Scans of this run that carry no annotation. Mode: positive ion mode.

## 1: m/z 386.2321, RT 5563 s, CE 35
strong (>30%): 284.2222 326.2494 344.2736
medium (5-30%): 216.2686 218.1194 258.2973 302.2240 368.4323
weak (<5%): 242.0974 256.2165 266.2222 282.3077 327.3954 340.2781 355.2680

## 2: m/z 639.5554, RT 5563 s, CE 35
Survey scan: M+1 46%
strong (>30%): 387.3043 388.7622 389.3729 390.2946 406.8609 621.5659 622.5151
medium (5-30%): 190.8726 205.0101 231.1443 289.2045 345.2891 369.3782 370.3816 371.3408 393.3467 401.1757 408.1982 448.0206 535.2870 553.3811 573.4434 595.4601 603.5102 608.5833 611.6539 612.6910 623.5334

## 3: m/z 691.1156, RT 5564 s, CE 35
strong (>30%): 631.7457 672.4782 673.5766
medium (5-30%): 257.1519 285.9180 367.4001 439.3690 443.1418 475.4926 487.6782 489.5532 505.7117 528.6821 544.6671 556.4863 559.5659 561.2014 574.7250 587.5461 603.7999 607.4871 626.9719 634.0178 646.7299 654.5134 655.5667 659.4117 660.5216

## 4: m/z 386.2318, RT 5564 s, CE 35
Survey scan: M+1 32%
strong (>30%): 284.2895 326.2881 344.3088
medium (5-30%): 216.2581 218.0760 258.2049 302.3320
weak (<5%): 242.1577 266.2349 298.3638 308.3477 327.2560 367.4093 368.3107

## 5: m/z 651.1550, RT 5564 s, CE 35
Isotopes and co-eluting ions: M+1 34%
strong (>30%): 271.1161 519.2172
medium (5-30%): 433.2575 565.2148 632.4866 633.5490
weak (<5%): 369.4183 377.1827 403.3258 409.1464 410.4665 435.4819 441.3454 461.3069 475.1951 489.4055 509.2642 537.5317 551.4528 561.5407 579.4471 590.4680 591.5103 592.5731 605.8631 615.5268 618.5250 623.8670

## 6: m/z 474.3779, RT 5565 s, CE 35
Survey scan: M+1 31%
strong (>30%): 456.4850 457.4892
medium (5-30%): 236.1734
weak (<5%): 237.1445 417.4262 429.3972

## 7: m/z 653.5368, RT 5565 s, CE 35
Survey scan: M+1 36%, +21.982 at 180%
strong (>30%): 635.6137
medium (5-30%): 271.2454 273.1191 439.4322 521.3252 593.5142 610.0725 634.6942
weak (<5%): 323.2451 384.4525 389.3389 403.4608 405.2636 406.9061 443.3943 453.3170 481.4114 519.5484 520.2457 533.3969 595.5779 599.6050 603.4058 607.0827 611.8245 617.7068 621.2900 636.4183

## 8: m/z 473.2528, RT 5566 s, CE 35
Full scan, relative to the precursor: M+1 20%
strong (>30%): 193.1766 199.1546 213.0547 217.0664 226.1231 227.1382 243.1483 245.1283 247.2910 248.2342 269.2871 273.2096 287.3266 296.3069 297.2838 311.3190 314.2341 315.3921 325.2634 339.2693 340.3172 353.3433 363.3713 367.3810 381.3037 410.3267 454.3722 455.3482

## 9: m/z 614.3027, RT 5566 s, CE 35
strong (>30%): 595.4782 596.4855
medium (5-30%): 251.1717 295.0682 305.3535 393.3047 409.3566 414.2634 427.3631 451.1780 475.7195 483.4776 506.9102 512.0910 514.2480 531.7203 539.5491 541.4327 553.2674 555.5210 565.0379 567.4777 568.5233 577.8546 578.7166 581.0679 582.5253 597.5042

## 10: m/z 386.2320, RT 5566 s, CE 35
strong (>30%): 284.2066 326.2444 344.3207
medium (5-30%): 216.2033 218.2370 258.1828 302.2902
weak (<5%): 242.2463 266.2731 298.2571 308.3374 327.3248 340.3559 355.2510 367.2726 368.2680 369.2123

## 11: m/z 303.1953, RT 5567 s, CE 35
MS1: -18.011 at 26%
strong (>30%): 261.2210 285.3181
medium (5-30%): 111.0670 153.0226 172.9729 179.1486 191.1486 201.2548 205.0603 219.1695 233.1977 243.2700 275.3175 284.2169
weak (<5%): 149.1086 159.0662 163.1094 164.9127 177.1591 187.2059 203.1332 215.1631 218.1727 245.1499 257.2525 260.2392 267.2554 274.3015

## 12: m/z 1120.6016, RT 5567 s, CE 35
strong (>30%): 341.1860 343.4080 496.6859 507.4335 551.4362 593.3707 626.4937 794.7161 871.7220 888.8868 982.5366 1076.9131 1101.7604
medium (5-30%): 442.7574 479.4381 609.6283 717.4613 731.6155 805.5647 806.9843 953.9552 989.8911 1052.7893 1059.6891 1074.6820 1093.5137 1098.8575 1102.5071

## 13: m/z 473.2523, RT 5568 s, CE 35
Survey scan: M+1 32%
strong (>30%): 165.2050 175.1338 193.1847 203.1116 217.2056 226.2826 243.1995 245.2225 247.1308 248.2279 269.2573 273.1467 286.2476 287.1991 296.2536 297.2613 311.2707 314.2609 315.3718 325.3319 339.1982 340.2452 347.1751 349.2730 353.3205 367.3843 381.3701 455.4046

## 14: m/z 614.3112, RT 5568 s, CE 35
strong (>30%): 567.5967 595.4501 596.5070
medium (5-30%): 283.1594 349.3000 394.2501 415.3193 483.4331 485.4887 495.2994 507.4643 511.6711 516.3571 531.4704 539.4261 541.2975 553.4276 554.5074 555.5053 556.5422 569.2538 571.6154 572.7180 578.0963 578.8875 581.3138 581.9255 597.5766

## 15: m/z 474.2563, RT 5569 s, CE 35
strong (>30%): 456.4726
medium (5-30%): 236.2549
weak (<5%): 165.1012 193.0621 199.0785 203.1515 213.0634 217.1027 227.2032 229.1238 245.1491 247.2763 269.1744 273.0924 286.2946 287.2625 296.2896 297.2955 311.3785 314.2350 315.3450 339.2964 340.3549 353.3264 363.3249 367.3505 368.3369 381.4078

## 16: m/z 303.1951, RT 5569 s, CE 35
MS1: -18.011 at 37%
strong (>30%): 153.0509 243.1310 261.1311 285.2467
medium (5-30%): 110.9823 177.1851 179.0449 191.1003 205.1603 215.0689 219.1400 233.2856 257.1485 274.6967 275.3461
weak (<5%): 145.0579 159.1287 161.0960 163.0981 173.1967 183.0435 187.0645 200.9706 217.0938 231.2159 235.1487 242.1404 259.3144

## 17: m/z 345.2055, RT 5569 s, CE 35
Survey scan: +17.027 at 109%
strong (>30%): 247.0323 284.2041 285.2184 303.2757 327.2690
medium (5-30%): 216.1152 217.1860 218.1909 242.1874 243.1591 261.2578 302.1746 309.1605
weak (<5%): 158.9899 168.9746 183.1193 187.0206 201.0948 215.1052 219.2162 256.1972 257.2071 271.2547 273.2860 286.1980 299.3710 316.3904 317.2845

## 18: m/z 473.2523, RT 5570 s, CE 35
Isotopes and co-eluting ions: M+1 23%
strong (>30%): 165.0800 193.0852 199.0836 203.0862 213.1877 217.1125 227.0728 245.1339 248.1526 269.2448 273.1936 286.2343 287.1834 296.2392 297.2181 311.3045 314.3256 315.2556 325.2492 339.4180 340.3282 349.2838 353.3243 363.3112 367.3077 377.2803 381.4274 455.3203

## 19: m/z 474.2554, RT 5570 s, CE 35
strong (>30%): 456.4845
medium (5-30%): 193.1038 236.1740
weak (<5%): 199.1560 203.1711 217.1100 226.0826 227.1279 245.1148 247.1800 248.2642 273.1993 286.2664 287.2736 296.2322 297.2606 311.2379 314.2411 315.3439 325.2936 339.2826 340.2959 341.3278 353.3238 363.3141 367.2981 381.3598 455.5136

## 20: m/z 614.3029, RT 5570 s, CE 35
strong (>30%): 595.6016 596.6150 597.5436
medium (5-30%): 250.9076 263.0676 282.3018 283.1954 314.3636 344.7025 397.4390 399.0142 409.4116 453.4875 467.4316 499.3375 509.3827 525.4904 539.5363 553.6058 555.5447 567.3951 569.8941 570.6049 578.1264 579.3196 581.4841 582.6181 586.5739

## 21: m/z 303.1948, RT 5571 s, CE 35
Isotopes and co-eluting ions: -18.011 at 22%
strong (>30%): 261.2113 285.2273
medium (5-30%): 110.9797 152.9504 163.0370 179.0389 191.1323 201.1686 205.1718 215.2458 219.2111 243.2366 257.2895 275.2777 284.2247
weak (<5%): 145.0628 149.1264 164.9512 173.1258 177.1240 187.0275 189.1482 203.0562 217.2054 233.2092 259.2115 260.2385 267.2324

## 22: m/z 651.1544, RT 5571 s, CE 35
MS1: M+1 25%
strong (>30%): 271.0801 519.2135
medium (5-30%): 509.5512 565.2615 632.4969 633.5508
weak (<5%): 313.1317 367.2556 403.0202 409.3298 433.1908 449.4026 463.4474 475.2496 481.3171 486.4658 491.3678 549.4042 561.2823 587.3400 589.4833 590.4689 596.8634 606.6733 607.6282 614.4597 615.6861 618.5938

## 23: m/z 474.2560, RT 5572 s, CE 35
strong (>30%): 456.4593
medium (5-30%): 193.1057 236.1850 296.2292 340.3195
weak (<5%): 159.0653 203.1735 217.1945 227.1063 244.1596 245.1279 246.2065 247.1857 248.1588 269.2737 273.1380 286.2607 287.2192 297.2620 311.3455 314.2435 315.2953 325.0638 339.3327 353.3669 367.1634 381.3117 393.4081

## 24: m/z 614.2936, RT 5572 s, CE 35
strong (>30%): 483.1589 554.5668 569.6351 595.5435 596.4473 597.3339
medium (5-30%): 267.0555 279.1648 347.0596 351.2316 356.2890 369.3688 409.2303 447.3544 465.2789 512.8195 523.2899 525.3346 535.7634 553.4886 555.4521 567.6461 571.9669 576.3588 577.5334 581.5236 583.9539 598.4837

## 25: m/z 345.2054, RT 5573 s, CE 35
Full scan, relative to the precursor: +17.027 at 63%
strong (>30%): 284.2420 285.3313 303.2248
medium (5-30%): 216.1763 217.2057 218.1472 242.2596 243.1871 247.1470 261.1387 275.2828 309.2806 327.2834
weak (<5%): 173.0503 183.1487 187.1513 191.0072 197.2024 201.1798 205.1847 213.0697 215.2323 219.1219 225.2003 231.0728 256.1913 257.2673 317.3018

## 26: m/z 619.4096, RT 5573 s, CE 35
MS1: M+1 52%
strong (>30%): 409.3329 425.3697 600.6640 601.5670
medium (5-30%): 297.1305 309.2180 410.4543 411.4720 417.2621 473.3704 476.3459 491.4124 518.8974 526.8682 531.5045 545.2870 557.6351 558.5674 559.6741 561.3188 562.4898 572.1983 573.2581 574.3809 575.5740 583.5931 586.7052 587.5610

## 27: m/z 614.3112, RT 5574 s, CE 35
strong (>30%): 553.6804 595.5007 596.5530
medium (5-30%): 331.1830 337.3365 367.3710 410.3204 424.3137 463.3889 469.6843 483.4907 484.5280 485.5120 511.3890 525.5377 532.3311 541.7149 545.3627 551.1534 554.6102 555.5966 567.4948 568.4715 569.2419 577.4836 585.5921 586.6676 597.1786

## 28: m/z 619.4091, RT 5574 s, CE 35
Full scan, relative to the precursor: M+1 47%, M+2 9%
strong (>30%): 409.3994 425.2684 600.8580 601.5381
medium (5-30%): 260.2232 288.2506 307.1762 410.3525 411.2872 419.4288 447.3768 473.3979 517.2763 520.5801 526.5552 531.6679 537.4836 559.6937 561.6382 562.4471 572.0710 573.4301 582.6431 583.4162 584.5499 586.7461 587.5118 591.3879

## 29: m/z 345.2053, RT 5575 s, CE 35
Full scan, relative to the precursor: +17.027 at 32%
strong (>30%): 284.1977 285.2141 303.2614 327.2814
medium (5-30%): 216.1816 217.2131 218.2691 219.2444 242.2500 243.2068 247.1371 261.1752 275.2667 309.2740 326.2881
weak (<5%): 159.1265 187.1293 201.1476 205.1987 215.1130 225.2236 229.2747 256.1865 257.2200 260.2769 271.2324 299.0186 317.3373

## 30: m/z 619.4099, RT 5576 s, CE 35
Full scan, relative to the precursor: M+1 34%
strong (>30%): 409.3477 425.2689 600.7221 601.4977
medium (5-30%): 237.0551 289.3425 307.1725 359.3896 396.3453 410.3461 411.4380 447.0269 473.2803 503.3834 517.3708 521.4465 546.9635 558.8972 559.6786 561.4174 562.4044 572.6044 573.2648 574.7492 583.5381 587.5724
weak (<5%): 385.0359 556.0129

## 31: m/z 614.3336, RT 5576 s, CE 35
strong (>30%): 595.5799 596.6139
medium (5-30%): 311.3056 331.2112 343.0835 365.3531 405.0871 409.2510 412.4769 429.2852 445.3133 453.1843 464.7159 481.3745 530.6490 545.3940 550.3881 553.6180 554.5485 555.4086 567.5220 568.5049 569.7447 572.0216 577.7736 578.7250 585.1285 597.5397

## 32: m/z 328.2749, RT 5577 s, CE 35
strong (>30%): 309.2560 310.2587
medium (5-30%): 128.9413 143.0916 213.0330 227.0957 243.0996 249.1847 250.2504 282.2891 291.2167
weak (<5%): 95.0709 97.0358 109.0178 111.0509 116.9160 123.1608 130.0315 131.0249 140.9989 144.0681 155.0389 169.0988 214.1149 228.1942 268.2073 281.2433 292.3202

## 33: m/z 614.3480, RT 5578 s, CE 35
strong (>30%): 595.4629 596.3853 597.4007
medium (5-30%): 263.1119 350.8242 357.4003 362.1566 369.4521 407.3831 409.0961 410.1169 441.5143 449.3883 471.4872 483.0773 525.4138 528.3643 531.5983 550.7606 553.4467 554.3074 567.6987 568.8669 569.5930 572.8587 578.2746 584.5200 585.6086

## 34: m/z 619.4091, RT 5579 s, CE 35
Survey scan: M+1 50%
strong (>30%): 425.3029 426.3909 576.6071 601.4780 602.5043
medium (5-30%): 383.3837 407.4686 409.4342 410.3043 411.3803 421.3287 473.3720 521.4894 527.5528 531.5624 557.1659 559.5616 560.7338 561.6469 565.4126 570.6279 573.7203 575.3867 584.4829 587.5308 603.3867
weak (<5%): 307.1814 591.4905

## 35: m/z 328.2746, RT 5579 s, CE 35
strong (>30%): 309.2448 310.2932
medium (5-30%): 128.9615 143.1384 155.0251 168.9179 213.0947 227.1338 249.1564 281.1980 291.2781
weak (<5%): 94.9321 97.0284 109.0104 111.0620 116.9994 141.0553 185.0102 199.1660 214.1232 228.1372 243.1351 250.2743 267.2125 282.2081 292.2543 299.3652 300.3123

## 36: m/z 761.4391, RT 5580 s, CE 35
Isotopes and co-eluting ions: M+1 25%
strong (>30%): 409.4175
medium (5-30%): 742.7902 743.6337
weak (<5%): 219.2608 221.1477 252.1506 363.7600 364.4045 373.3233 391.3066 392.2051 399.2643 417.1987 547.4023 549.5238 550.6690 559.5428 583.5582 588.8810 598.9468 632.7953 699.7303 700.8536 701.6009 715.6232 717.4692 726.1943 744.6132

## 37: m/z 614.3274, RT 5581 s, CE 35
strong (>30%): 595.6097 596.5757
medium (5-30%): 248.2447 337.3437 341.3793 351.3130 367.6537 409.0670 410.2462 442.1421 484.3606 504.5391 509.7669 513.5275 521.5137 525.4260 526.5192 545.5416 554.0135 555.3007 556.3589 567.7274 568.7116 578.6691 579.4766 581.4177 586.6393 597.5511

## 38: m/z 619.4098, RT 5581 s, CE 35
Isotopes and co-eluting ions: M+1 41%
strong (>30%): 425.2941 601.4739 602.5451
medium (5-30%): 409.3723 410.3322 411.4711 426.4120 559.5982 561.6480 575.5220 576.6176 583.4440 587.6390
weak (<5%): 333.3546 460.5280 473.3787 477.1736 489.4065 503.3491 515.3918 546.5591 557.3412 558.6253 565.9849 573.5262 577.8116 588.5402 603.6364

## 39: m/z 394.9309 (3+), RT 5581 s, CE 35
strong (>30%): 376.2656 377.4135
medium (5-30%): 223.1558 225.1382 283.1470 307.3361 335.4883 336.3987 337.2723 348.2768 349.2891 352.5344 353.3515 358.5969 359.3607 367.3971
weak (<5%): 155.0411 173.1781 227.0234 237.0431 251.1754 252.7689 296.2849 317.3667 351.3612 362.2037 365.3397 366.2186

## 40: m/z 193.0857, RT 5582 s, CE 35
strong (>30%): 163.0274 164.9850
medium (5-30%): 107.0414 135.0023 160.9825
weak (<5%): 105.0593 122.9875 132.9741 136.9252 147.0543 148.0600 150.9874 175.1003

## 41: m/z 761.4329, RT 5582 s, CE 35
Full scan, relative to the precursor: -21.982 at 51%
strong (>30%): 409.3174
medium (5-30%): 583.5910 743.4061
weak (<5%): 291.8927 293.2000 391.4752 392.4044 512.9759 548.8924 587.4061 598.5604 608.5190 609.5587 610.8176 614.1910 659.3243 661.3582 687.5705 688.9598 699.7816 701.0963 701.7661 715.7981 716.5964 717.6992 725.4384 729.1126 744.4844

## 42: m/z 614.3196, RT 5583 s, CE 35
strong (>30%): 367.3063 553.4734 595.5782 596.4399 597.3978
medium (5-30%): 254.9887 291.0643 311.2997 369.2934 409.1579 425.2765 445.4319 483.5798 487.5173 523.4308 525.2941 539.4140 540.2746 554.4660 555.2676 567.5259 568.6445 569.7236 573.2092 577.6935 578.5732 579.4576 583.4172

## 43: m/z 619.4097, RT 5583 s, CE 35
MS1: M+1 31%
strong (>30%): 425.2564 576.4808 601.4927 602.4443
medium (5-30%): 409.4000 410.3552 411.4907 426.3599 473.3607 559.6369 561.5100 587.4465
weak (<5%): 288.2935 310.3079 465.5248 466.3131 489.6757 492.0620 521.5242 531.4750 534.4413 545.5738 557.3215 569.7178 574.1048 577.5810 584.7010 603.5873

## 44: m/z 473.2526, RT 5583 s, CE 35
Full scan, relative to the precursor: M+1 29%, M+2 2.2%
strong (>30%): 456.4835 457.4851
medium (5-30%): 236.1563 297.2267 340.3328 341.2810
weak (<5%): 193.1491 227.1217 244.2261 245.1319 246.1987 247.1776 248.1807 274.2498 287.2346 288.1708 296.2477 298.2462 312.2713 314.2808 315.2482 316.2957 350.0948 364.2940 368.3280 369.2945 382.4005 411.3856

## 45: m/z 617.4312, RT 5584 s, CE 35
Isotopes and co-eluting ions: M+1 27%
strong (>30%): 409.2737
medium (5-30%): 288.2755 307.0270 423.2969 575.6304 599.6697 600.6006
weak (<5%): 325.2975 339.3037 353.1617 392.3459 397.3226 449.5222 465.4975 485.2473 487.4281 502.2986 540.4949 557.6456 558.6050 561.3728 571.0386 572.5259 581.5157 582.5280 585.5351 589.6446 598.8422

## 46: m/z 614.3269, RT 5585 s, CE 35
strong (>30%): 553.5999 567.5053 595.5078 596.4451 597.4896
medium (5-30%): 293.1616 327.1102 383.2913 407.3962 409.2562 423.4171 449.2145 479.3446 498.3627 525.9089 540.5115 545.5705 546.7411 551.2146 554.6604 555.5302 568.4207 569.5697 570.6252 572.9513 577.5744 579.2909 586.5806

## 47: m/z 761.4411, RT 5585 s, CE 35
strong (>30%): 409.3044
medium (5-30%): 742.6685 743.5953
weak (<5%): 337.9925 365.4254 392.2919 417.4141 431.3021 509.3978 532.7986 541.5047 559.4824 564.7974 575.3062 581.4720 582.3074 583.2827 588.9730 597.2322 615.8865 631.5839 632.7370 634.0527 644.6626 699.6626 716.3726 717.8364 744.5731

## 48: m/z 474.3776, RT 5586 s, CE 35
strong (>30%): 456.4167
medium (5-30%): 193.1190 236.1528 245.1425 246.1481 287.2229 296.2646 297.2305 314.3006 315.2673 326.2617 340.2509 341.2747 364.3786
weak (<5%): 159.0583 173.1642 175.0842 243.1481 247.2324 248.1215 273.1616 274.2607 286.1955 312.2833 368.2584 381.2928 382.3652 411.4486

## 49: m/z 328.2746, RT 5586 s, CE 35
strong (>30%): 309.2942 310.3195
medium (5-30%): 128.9823 143.0272 155.0496 213.0330 227.1955 249.1548 291.3219
weak (<5%): 95.0705 97.0432 109.0618 111.0217 123.0458 129.9513 131.0155 141.0490 168.8725 183.0213 199.1935 200.2159 214.1396 228.1672 268.2018 281.1897 292.3326 299.2947 300.3026

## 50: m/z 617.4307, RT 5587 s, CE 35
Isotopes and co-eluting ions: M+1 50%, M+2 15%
strong (>30%): 409.4090
medium (5-30%): 288.2882 423.4338 465.4893 575.5866 585.5195 599.4891
weak (<5%): 307.1934 325.2228 353.1100 364.3160 391.4021 392.3335 437.2202 502.5541 532.4730 554.7066 557.5057 558.5790 561.2428 571.2499 572.6620 573.4916 574.6072 582.4956 589.6931 598.5317 600.4869

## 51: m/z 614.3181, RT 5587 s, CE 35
strong (>30%): 553.4749 578.5347 595.4404 596.3541
medium (5-30%): 191.1101 255.1713 311.0836 339.4062 369.3040 417.4235 423.4500 452.8568 474.4492 483.5308 488.7053 509.4879 521.6152 539.0762 545.6234 552.2897 565.6002 567.7518 568.6724 569.6193 577.6311 587.0515 593.6714 597.3804

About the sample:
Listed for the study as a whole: Petroselinum crispum, blank sample
Instrument: LTQ-FT (Thermo Fisher Scientific)
Run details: tissue: root; organism: Petroselinum crispum; treatment: cultivation shelf grown
Dataset: LC-MS analysis of parsley
Accession: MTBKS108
